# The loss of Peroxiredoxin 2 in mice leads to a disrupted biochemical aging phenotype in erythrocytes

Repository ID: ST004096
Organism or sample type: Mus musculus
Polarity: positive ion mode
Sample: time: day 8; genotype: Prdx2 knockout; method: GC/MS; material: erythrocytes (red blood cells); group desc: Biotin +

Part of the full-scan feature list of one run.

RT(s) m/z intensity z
878 430.1 6.6e4 -
878 354.4 5.9e4 -
879 327.0 1.8e5 -
879 324.7 9.1e4 -
879 119.3 7.5e4 -
879 223.1 5.7e4 -
879 103.0 9.3e4 -
879 313.5 9.0e4 -
879 135.2 8.4e4 -
879 204.8 8.4e4 -
879 219.2 7.2e4 -
879 72.2 1.9e5 -
879 134.1 1.3e5 -
879 132.3 1.1e5 -
879 177.3 1.1e5 -
879 105.2 7.2e4 -
879 116.7 6.9e4 -
879 165.0 6.0e4 -
879 252.1 5.8e4 -
879 78.1 7.8e4 -
879 356.8 6.1e4 -
880 205.8 1.5e5 -
880 299.2 1.0e5 1
880 267.9 7.5e4 -
881 176.5 7.8e4 -
881 327.3 5.8e4 -
881 252.9 6.4e4 -
882 344.3 1.5e5 -
882 463.3 9.7e4 -
882 279.4 7.7e4 -
882 222.3 2.2e5 -
882 465.5 2.0e5 1
882 288.4 1.4e5 -
882 448.6 8.0e4 -
882 62.1 6.5e4 -
882 236.3 6.5e4 -
883 342.1 2.1e5 -
883 357.2 2.0e5 -
883 356.3 1.9e5 -
883 100.1 1.4e5 -
